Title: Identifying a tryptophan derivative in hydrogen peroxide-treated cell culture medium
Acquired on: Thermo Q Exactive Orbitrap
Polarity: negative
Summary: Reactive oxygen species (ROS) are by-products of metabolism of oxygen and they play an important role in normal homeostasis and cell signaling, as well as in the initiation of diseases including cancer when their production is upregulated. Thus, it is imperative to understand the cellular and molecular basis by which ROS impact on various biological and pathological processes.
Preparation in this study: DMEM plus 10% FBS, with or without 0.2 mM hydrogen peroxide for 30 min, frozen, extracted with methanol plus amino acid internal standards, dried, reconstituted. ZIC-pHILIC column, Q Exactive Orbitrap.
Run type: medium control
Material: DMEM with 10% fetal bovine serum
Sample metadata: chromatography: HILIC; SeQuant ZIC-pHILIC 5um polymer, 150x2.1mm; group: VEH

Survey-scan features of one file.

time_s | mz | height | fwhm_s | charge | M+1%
520 | 228.9316 | 5.3e4 | 53 | - | -
520 | 155.9460 | 4.2e4 | 113 | - | -
520 | 172.9164 | 2.8e4 | 31 | - | -
522 | 174.9540 | 1.7e5 | 114 | - | -
522 | 122.9665 | 8.1e4 | 85 | - | -
522 | 94.9958 | 6.9e4 | 6 | - | -
522 | 161.0461 | 4.0e4 | 7 | - | -
522 | 184.0624 | 2.9e4 | 8 | - | -
523 | 179.0342 | 8.8e4 | 24 | 1 | 13
523 | 121.0284 | 6.6e4 | 19 | - | -
523 | 233.0776 | 2.2e4 | 16 | - | -
525 | 166.9566 | 6.5e4 | 71 | - | -
525 | 204.9128 | 2.5e4 | 64 | - | -
526 | 91.0390 | 5.8e4 | 31 | - | -
526 | 135.0442 | 2.7e4 | 27 | - | -
529 | 149.0460 | 1.1e5 | 6 | - | -
530 | 175.0618 | 1.5e5 | 11 | - | -
530 | 190.0728 | 1.1e5 | 15 | - | -
530 | 90.0087 | 1.1e5 | 17 | - | -
530 | 202.0729 | 1.1e5 | 11 | - | -
530 | 146.0714 | 8.7e4 | 13 | - | -
530 | 158.0463 | 8.1e4 | 11 | - | -
530 | 191.0932 | 6.5e4 | 11 | - | -
530 | 106.0202 | 6.3e4 | 40 | - | -
530 | 225.0891 | 6.2e4 | 15 | - | -
530 | 173.0462 | 6.2e4 | 10 | - | -
530 | 201.0777 | 6.1e4 | 11 | - | -
530 | 204.0885 | 6.1e4 | 11 | - | -
530 | 135.0666 | 6.1e4 | 13 | - | -
530 | 210.0781 | 6.0e4 | 11 | - | -
530 | 174.0778 | 5.8e4 | 11 | - | -
530 | 243.0998 | 5.7e4 | 10 | - | -
530 | 228.0888 | 5.5e4 | 11 | - | -
530 | 133.0397 | 5.3e4 | 11 | - | -
530 | 117.0196 | 5.2e4 | 15 | - | -
530 | 119.0604 | 5.1e4 | 11 | - | -
530 | 146.0350 | 4.8e4 | 11 | - | -
530 | 211.0733 | 4.6e4 | 10 | - | -
530 | 229.0840 | 4.6e4 | 11 | - | -
530 | 199.0732 | 4.6e4 | 15 | - | -
530 | 135.0302 | 4.5e4 | 13 | - | -
530 | 196.0623 | 4.1e4 | 10 | - | -
530 | 156.0558 | 4.0e4 | 11 | - | -
530 | 188.0936 | 3.9e4 | 9 | - | -
530 | 193.0725 | 3.8e4 | 14 | - | -
530 | 239.1048 | 3.8e4 | 14 | - | -
530 | 176.0570 | 3.7e4 | 11 | - | -
530 | 152.0014 | 3.2e4 | 21 | - | -
530 | 143.0354 | 3.2e4 | 14 | - | -
530 | 151.0503 | 3.1e4 | 11 | - | -
530 | 242.1046 | 2.9e4 | 18 | - | -
530 | 155.0355 | 2.9e4 | 17 | - | -
530 | 250.0366 | 2.7e4 | 84 | - | -
530 | 199.0621 | 2.6e4 | 13 | - | -
530 | 220.0836 | 2.5e4 | 14 | - | -
530 | 200.0535 | 2.3e4 | 17 | - | -
530 | 172.0509 | 2.3e4 | 17 | - | -
530 | 87.5079 | 2.3e4 | 13 | - | -
530 | 147.0300 | 2.2e4 | 9 | - | -
530 | 213.0777 | 2.2e4 | 11 | - | -
530 | 257.1156 | 2.2e4 | 27 | - | -
530 | 226.0732 | 2.2e4 | 16 | - | -
530 | 154.0865 | 2.1e4 | 84 | - | -
530 | 246.0995 | 2.1e4 | 14 | - | -
530 | 190.0391 | 2.1e4 | 15 | - | -
530 | 240.0888 | 2.1e4 | 17 | - | -
530 | 158.0351 | 2.1e4 | 13 | - | -
531 | 106.0205 | 6.8e4 | 6 | - | -
531 | 214.0730 | 6.6e4 | 10 | - | -
531 | 255.1326 | 6.0e4 | 16 | - | -
531 | 151.0616 | 5.0e4 | 11 | - | -
531 | 156.0633 | 4.8e4 | 17 | - | -
531 | 203.0934 | 4.2e4 | 11 | - | -
531 | 201.0889 | 3.4e4 | 10 | - | -
531 | 200.0572 | 3.4e4 | 10 | - | -
531 | 176.0821 | 3.3e4 | 15 | - | -
531 | 252.1002 | 3.2e4 | 9 | - | -
531 | 180.0772 | 2.9e4 | 11 | - | -
531 | 189.0888 | 2.8e4 | 16 | - | -
531 | 107.0152 | 2.7e4 | 12 | - | -
531 | 134.0588 | 2.4e4 | 11 | - | -
531 | 103.4507 | 2.3e4 | 10 | - | -
532 | 130.0400 | 2.0e5 | 11 | 1 | 7
532 | 118.0400 | 1.8e5 | 11 | - | -
532 | 147.0667 | 1.8e5 | 17 | 1 | 7
532 | 134.0350 | 1.8e5 | 15 | - | -
532 | 177.0774 | 1.6e5 | 11 | 1 | 9
532 | 149.0460 | 1.3e5 | 10 | - | -
532 | 189.0776 | 1.2e5 | 11 | 1 | 11
532 | 172.0621 | 1.1e5 | 11 | - | -
532 | 173.0826 | 9.8e4 | 11 | - | -
532 | 213.0890 | 8.9e4 | 11 | - | -
532 | 144.0558 | 8.8e4 | 11 | - | -
532 | 187.0620 | 8.6e4 | 10 | - | -
532 | 161.0461 | 8.6e4 | 10 | - | -
532 | 162.0776 | 8.0e4 | 11 | - | -
532 | 160.0620 | 6.2e4 | 15 | - | -
532 | 185.0827 | 5.6e4 | 11 | - | -
532 | 135.0554 | 5.6e4 | 15 | - | -
532 | 188.0571 | 5.5e4 | 13 | - | -
532 | 212.0938 | 5.2e4 | 11 | - | -
532 | 183.0670 | 4.8e4 | 10 | - | -
532 | 120.0192 | 3.5e4 | 11 | - | -
532 | 255.0999 | 3.3e4 | 14 | - | -
532 | 205.0726 | 3.2e4 | 14 | - | -
532 | 164.0457 | 3.1e4 | 15 | - | -
532 | 179.0568 | 3.0e4 | 10 | - | -
532 | 138.0299 | 2.9e4 | 10 | - | -
532 | 237.0892 | 2.9e4 | 18 | - | -
532 | 218.1043 | 2.8e4 | 11 | - | -
532 | 119.0352 | 2.5e4 | 10 | - | -
532 | 146.0463 | 2.3e4 | 10 | - | -
534 | 111.0189 | 8.3e4 | 25 | - | -
534 | 160.0508 | 8.0e4 | 10 | - | -
534 | 216.0887 | 7.7e4 | 17 | - | -
534 | 200.0936 | 6.9e4 | 11 | - | -
534 | 184.0622 | 6.1e4 | 11 | - | -
534 | 106.0601 | 5.9e4 | 13 | - | -
534 | 230.1044 | 4.7e4 | 11 | - | -
534 | 121.0811 | 4.1e4 | 15 | - | -
534 | 158.0715 | 3.8e4 | 11 | - | -
534 | 119.0240 | 3.7e4 | 15 | - | -
534 | 227.1048 | 3.1e4 | 10 | - | -
534 | 178.0615 | 2.8e4 | 13 | - | -
534 | 109.0508 | 2.6e4 | 17 | - | -
534 | 261.1465 | 2.3e4 | 16 | - | -
534 | 223.0734 | 2.3e4 | 15 | - | -
535 | 106.0593 | 5.8e4 | 11 | - | -
535 | 174.0615 | 2.5e4 | 14 | - | -
535 | 94.0400 | 2.4e4 | 19 | - | -
536 | 290.0371 | 1.4e5 | 18 | - | -
536 | 262.0286 | 2.9e4 | 16 | - | -
536 | 132.0292 | 2.2e4 | 24 | - | -
538 | 94.9959 | 6.9e4 | 12 | - | -
538 | 116.0477 | 5.9e4 | 17 | - | -
538 | 296.0508 | 2.8e4 | 18 | - | -
539 | 282.0845 | 1.2e5 | 16 | 1 | 9
539 | 161.0461 | 5.9e4 | 6 | - | -
544 | 118.9172 | 2.6e4 | 10 | - | -
546 | 198.9798 | 5.5e4 | 23 | - | -
546 | 161.0461 | 3.6e4 | 6 | - | -
546 | 294.0352 | 2.3e4 | 14 | - | -
546 | 145.0609 | 2.2e4 | 20 | - | -
547 | 116.0618 | 1.3e5 | 13 | 1 | 15
547 | 94.9964 | 7.9e4 | 24 | - | -
549 | 115.0583 | 1.7e5 | 13 | - | -
549 | 105.0183 | 9.1e4 | 22 | - | -
549 | 293.0383 | 4.8e4 | 14 | - | -
550 | 159.0667 | 2.0e5 | 12 | - | -
550 | 187.0620 | 7.0e4 | 9 | - | -
550 | 184.0621 | 5.7e4 | 6 | - | -
550 | 173.0462 | 4.1e4 | 6 | - | -
550 | 135.0302 | 3.6e4 | 6 | - | -
551 | 242.0797 | 3.7e4 | 17 | - | -
551 | 146.9650 | 2.4e4 | 49 | - | -
554 | 125.8981 | 6.3e4 | 115 | - | -
554 | 143.0339 | 3.6e4 | 27 | - | -
554 | 221.1153 | 3.0e4 | 16 | - | -
554 | 212.0230 | 2.2e4 | 24 | - | -
556 | 308.0130 | 3.6e4 | 28 | - | -
556 | 276.0546 | 2.1e4 | 20 | - | -
557 | 151.0602 | 6.7e4 | 14 | - | -
560 | 180.0216 | 7.3e4 | 14 | - | -
560 | 140.0707 | 3.4e4 | 125 | - | -
561 | 157.0511 | 1.5e5 | 13 | - | -
561 | 170.9961 | 7.9e4 | 123 | - | -
561 | 180.0230 | 6.7e4 | 13 | - | -
561 | 180.1108 | 6.0e4 | 13 | - | -
561 | 405.1048 | 5.4e4 | 18 | 1 | 26
561 | 161.0462 | 5.3e4 | 7 | - | -
561 | 187.0620 | 5.0e4 | 11 | - | -
561 | 201.0772 | 4.2e4 | 11 | - | -
561 | 205.0824 | 4.2e4 | 21 | - | -
561 | 119.0492 | 3.9e4 | 15 | - | -
561 | 172.0696 | 2.6e4 | 14 | - | -
561 | 181.0633 | 2.6e4 | 15 | - | -
561 | 190.0456 | 2.6e4 | 14 | - | -
561 | 371.1681 | 2.6e4 | 11 | - | -
561 | 399.0969 | 2.5e4 | 17 | - | -
561 | 170.0464 | 2.2e4 | 19 | - | -
561 | 409.1240 | 2.1e4 | 13 | - | -
563 | 189.0899 | 2.0e5 | 17 | - | -
563 | 163.0392 | 6.7e4 | 17 | - | -
563 | 432.0096 | 6.4e4 | 15 | - | -
563 | 391.1552 | 6.4e4 | 17 | - | -
563 | 403.1774 | 4.4e4 | 15 | - | -
563 | 185.0828 | 3.3e4 | 11 | - | -
563 | 251.1262 | 3.0e4 | 21 | - | -
563 | 358.0036 | 2.5e4 | 22 | - | -
563 | 401.1821 | 2.3e4 | 15 | - | -
563 | 413.9992 | 2.2e4 | 11 | - | -
564 | 212.0753 | 2.0e5 | 22 | - | -
564 | 194.9053 | 6.0e4 | 135 | - | -
564 | 355.0315 | 4.8e4 | 17 | - | -
564 | 236.0239 | 4.6e4 | 21 | - | -
564 | 415.1323 | 4.0e4 | 17 | - | -
564 | 361.1411 | 3.7e4 | 11 | - | -
564 | 218.0221 | 3.6e4 | 20 | - | -
564 | 265.0443 | 2.9e4 | 20 | - | -
564 | 139.0061 | 2.7e4 | 127 | - | -
566 | 91.0389 | 6.1e4 | 16 | - | -
566 | 161.0462 | 4.9e4 | 5 | - | -
566 | 184.0623 | 4.2e4 | 11 | - | -
566 | 250.1310 | 3.7e4 | 11 | - | -
566 | 245.1141 | 3.4e4 | 12 | - | -
566 | 220.0462 | 3.0e4 | 18 | - | -
566 | 442.0371 | 2.7e4 | 15 | - | -
566 | 119.0352 | 2.3e4 | 35 | - | -
566 | 91.0051 | 2.1e4 | 59 | - | -
567 | 290.0624 | 5.3e4 | 23 | - | -
567 | 252.0682 | 4.0e4 | 26 | - | -
567 | 175.0716 | 3.3e4 | 40 | - | -
568 | 242.0409 | 1.2e5 | 26 | - | -
568 | 114.0290 | 8.0e4 | 22 | - | -
570 | 289.0590 | 9.9e4 | 22 | - | -
570 | 94.9961 | 7.8e4 | 7 | - | -
570 | 287.0523 | 6.7e4 | 23 | - | -
570 | 283.0785 | 6.2e4 | 13 | - | -
570 | 288.0556 | 4.5e4 | 23 | - | -
570 | 207.0884 | 4.1e4 | 16 | - | -
570 | 207.0294 | 3.3e4 | 16 | - | -
571 | 176.0935 | 2.2e4 | 19 | - | -
572 | 187.0617 | 3.4e4 | 11 | - | -
575 | 116.9585 | 4.0e4 | 170 | - | -
575 | 234.9322 | 3.3e4 | 19 | - | -
576 | 157.0512 | 1.1e5 | 11 | - | -
576 | 184.0623 | 3.0e4 | 11 | - | -
576 | 173.0462 | 2.6e4 | 9 | - | -
576 | 139.0140 | 2.1e4 | 25 | - | -
579 | 162.9593 | 8.2e4 | 18 | - | -
579 | 308.9953 | 6.1e4 | 14 | - | -
579 | 156.9542 | 4.5e4 | 17 | - | -
579 | 174.9614 | 3.7e4 | 113 | - | -
579 | 334.9917 | 2.9e4 | 11 | - | -
579 | 239.0035 | 2.3e4 | 11 | - | -
579 | 386.9733 | 2.2e4 | 10 | - | -
579 | 204.9128 | 2.2e4 | 15 | - | -
581 | 194.9393 | 1.4e5 | 22 | - | -
581 | 188.9387 | 6.3e4 | 19 | - | -
581 | 140.9646 | 4.2e4 | 21 | - | -
581 | 228.9316 | 3.5e4 | 17 | - | -
581 | 114.9368 | 2.7e4 | 130 | - | -
581 | 572.0824 | 2.2e4 | 12 | - | -
582 | 157.0511 | 1.1e5 | 9 | - | -
582 | 134.9721 | 9.1e4 | 34 | - | -
582 | 166.9566 | 4.6e4 | 35 | - | -
582 | 172.9159 | 2.9e4 | 49 | - | -
583 | 267.0253 | 7.9e4 | 10 | - | -
583 | 91.0389 | 6.3e4 | 13 | - | -
583 | 289.0073 | 2.7e4 | 10 | - | -
583 | 173.0462 | 2.5e4 | 9 | - | -
585 | 419.0088 | 4.1e4 | 11 | - | -
586 | 383.1150 | 6.8e4 | 11 | 1 | 22
586 | 310.0620 | 4.3e4 | 34 | - | -
588 | 105.9349 | 1.5e5 | 62 | - | -
588 | 204.0307 | 1.0e5 | 14 | - | -
588 | 325.1092 | 8.1e4 | 10 | - | -
588 | 340.0006 | 6.7e4 | 12 | - | -
588 | 415.9817 | 6.6e4 | 14 | - | -
588 | 339.0029 | 6.2e4 | 11 | - | -
588 | 107.9330 | 5.8e4 | 59 | - | -
588 | 145.0609 | 5.0e4 | 12 | - | -
588 | 270.0031 | 4.4e4 | 15 | - | -
588 | 242.0517 | 2.5e4 | 14 | - | -
588 | 323.1026 | 2.5e4 | 11 | - | -
588 | 212.8343 | 2.3e4 | 57 | - | -
588 | 191.0554 | 2.2e4 | 10 | - | -
589 | 186.0200 | 1.5e5 | 15 | - | -
589 | 351.0671 | 1.0e5 | 12 | 1 | 11
589 | 248.0209 | 9.4e4 | 15 | - | -
589 | 199.0008 | 5.9e4 | 12 | - | -
589 | 226.0128 | 3.7e4 | 15 | - | -
589 | 344.1025 | 3.1e4 | 12 | - | -
589 | 219.9958 | 2.2e4 | 15 | - | -
589 | 166.9743 | 2.2e4 | 12 | - | -
590 | 85.0284 | 7.6e4 | 29 | - | -
590 | 165.0372 | 2.5e4 | 8 | - | -
592 | 170.0517 | 8.6e4 | 11 | - | -
592 | 94.9964 | 7.9e4 | 8 | - | -
592 | 161.0461 | 5.9e4 | 12 | - | -
592 | 137.0347 | 3.9e4 | 37 | - | -
592 | 185.0827 | 3.8e4 | 6 | - | -
592 | 173.0462 | 3.5e4 | 8 | - | -
592 | 211.0733 | 2.9e4 | 33 | - | -
592 | 156.0558 | 2.5e4 | 48 | - | -
592 | 107.0553 | 2.3e4 | 11 | - | -
593 | 159.0668 | 2.1e5 | 20 | 1 | 6
593 | 134.0350 | 1.6e5 | 24 | - | -
593 | 130.0401 | 1.5e5 | 27 | - | -
593 | 108.0192 | 1.5e5 | 8 | - | -
593 | 118.0400 | 1.4e5 | 26 | - | -
593 | 90.0087 | 1.1e5 | 8 | - | -
593 | 106.0597 | 6.4e4 | 11 | - | -
593 | 187.0619 | 6.0e4 | 6 | - | -
593 | 141.0296 | 4.8e4 | 10 | - | -
593 | 117.0196 | 4.6e4 | 39 | - | -
593 | 148.0619 | 3.4e4 | 30 | - | -
593 | 188.0936 | 3.1e4 | 24 | - | -
593 | 203.0934 | 3.1e4 | 32 | - | -
593 | 229.0840 | 3.0e4 | 34 | - | -
593 | 123.0190 | 2.8e4 | 13 | - | -
593 | 205.0725 | 2.2e4 | 27 | - | -
594 | 94.9631 | 7.7e4 | 12 | - | -
594 | 106.0206 | 3.7e4 | 10 | - | -
596 | 165.0185 | 9.4e4 | 135 | - | -
596 | 110.9747 | 4.1e4 | 25 | - | -
596 | 324.0596 | 2.8e4 | 12 | - | -
597 | 127.8963 | 3.7e4 | 12 | - | -
597 | 179.0552 | 3.2e4 | 21 | - | -
597 | 161.0559 | 2.7e4 | 24 | - | -
597 | 136.8619 | 2.1e4 | 9 | - | -
598 | 125.8992 | 1.0e5 | 15 | - | -
598 | 222.9145 | 4.0e4 | 12 | - | -
598 | 102.0550 | 3.4e4 | 265 | - | -
598 | 180.9574 | 3.2e4 | 12 | - | -
598 | 197.8516 | 2.9e4 | 5 | - | -
598 | 195.8546 | 2.6e4 | 5 | - | -
600 | 173.8301 | 9.8e4 | 5 | - | -
600 | 156.9421 | 7.9e4 | 36 | - | -
600 | 221.9969 | 2.1e4 | 7 | - | -
601 | 74.9927 | 1.0e5 | 128 | 1 | 9
601 | 161.0461 | 4.3e4 | 7 | - | -
601 | 134.9596 | 3.0e4 | 13 | - | -
602 | 136.8620 | 1.0e5 | 9 | - | -
602 | 175.8276 | 6.0e4 | 13 | - | -
602 | 180.9254 | 3.6e4 | 7 | - | -
602 | 230.9163 | 3.4e4 | 9 | - | -
602 | 178.8224 | 3.1e4 | 11 | - | -
602 | 170.8724 | 2.8e4 | 15 | - | -
602 | 172.8704 | 2.2e4 | 10 | - | -
602 | 176.8286 | 2.2e4 | 15 | - | -
604 | 71.0127 | 5.4e4 | 21 | - | -
604 | 171.8300 | 4.3e4 | 14 | - | -
604 | 152.9383 | 3.8e4 | 11 | - | -
604 | 172.7885 | 2.7e4 | 7 | - | -
605 | 197.8074 | 1.1e5 | 14 | - | -
605 | 171.8315 | 8.3e4 | 13 | - | -
605 | 270.8985 | 3.6e4 | 14 | - | -
607 | 147.0667 | 1.8e5 | 17 | - | -
607 | 175.0619 | 1.5e5 | 17 | - | -
607 | 177.0774 | 1.4e5 | 24 | - | -
607 | 149.0460 | 1.3e5 | 26 | - | -
607 | 202.0729 | 1.1e5 | 17 | - | -
607 | 198.0780 | 1.0e5 | 18 | - | -
607 | 268.9015 | 8.5e4 | 14 | - | -
607 | 173.0826 | 8.2e4 | 26 | - | -
607 | 161.0461 | 7.6e4 | 5 | - | -
607 | 162.0777 | 7.3e4 | 17 | - | -
607 | 195.8103 | 7.3e4 | 14 | - | -
607 | 106.0200 | 7.1e4 | 11 | - | -
607 | 160.0508 | 7.1e4 | 27 | - | -
607 | 187.0615 | 7.0e4 | 5 | - | -
607 | 116.0244 | 6.8e4 | 13 | - | -
607 | 84.0193 | 6.1e4 | 21 | - | -
607 | 160.0620 | 6.0e4 | 7 | - | -
607 | 152.0457 | 5.8e4 | 8 | - | -
607 | 184.0623 | 5.8e4 | 18 | - | -
607 | 166.0613 | 5.7e4 | 15 | - | -
607 | 174.0778 | 5.5e4 | 15 | - | -
607 | 137.0459 | 5.2e4 | 11 | - | -
607 | 199.8044 | 5.2e4 | 14 | - | -
607 | 201.0778 | 5.1e4 | 13 | - | -
607 | 140.0456 | 4.8e4 | 11 | - | -
607 | 208.8786 | 4.8e4 | 15 | - | -
607 | 151.0616 | 4.6e4 | 14 | - | -
607 | 228.0888 | 4.3e4 | 17 | - | -
607 | 164.0457 | 4.2e4 | 10 | - | -
607 | 120.0193 | 4.1e4 | 11 | - | -
607 | 193.0725 | 4.1e4 | 15 | - | -
607 | 172.0275 | 4.0e4 | 18 | - | -
607 | 93.0084 | 3.9e4 | 18 | - | -
607 | 173.0462 | 3.7e4 | 18 | - | -
607 | 135.0302 | 3.6e4 | 17 | - | -
607 | 252.1003 | 3.6e4 | 11 | - | -
607 | 179.0568 | 3.6e4 | 11 | - | -
607 | 196.0621 | 3.6e4 | 8 | - | -
607 | 155.0355 | 3.5e4 | 10 | - | -
607 | 185.0828 | 3.5e4 | 11 | - | -
607 | 186.0433 | 3.5e4 | 10 | - | -
607 | 118.9172 | 3.5e4 | 8 | - | -
607 | 230.1044 | 3.3e4 | 15 | - | -
607 | 123.0666 | 3.2e4 | 15 | - | -
607 | 178.0614 | 2.8e4 | 15 | - | -
607 | 143.0354 | 2.7e4 | 24 | - | -
607 | 201.0889 | 2.6e4 | 24 | - | -
607 | 107.0150 | 2.5e4 | 15 | - | -
607 | 191.0568 | 2.4e4 | 24 | - | -
607 | 250.0932 | 2.2e4 | 10 | - | -
607 | 180.0771 | 2.1e4 | 32 | - | -
608 | 155.9102 | 1.5e5 | 10 | 1 | 13
608 | 74.9608 | 1.4e5 | 18 | - | -
608 | 280.1040 | 1.2e5 | 16 | 1 | 12
608 | 136.8907 | 6.4e4 | 14 | - | -
608 | 118.9507 | 3.9e4 | 21 | - | -
608 | 326.0652 | 3.5e4 | 10 | - | -
608 | 76.9579 | 3.5e4 | 20 | - | -
608 | 254.8821 | 3.1e4 | 10 | - | -
608 | 252.8842 | 3.0e4 | 10 | - | -
608 | 320.0769 | 2.9e4 | 13 | - | -
608 | 182.9294 | 2.8e4 | 7 | - | -
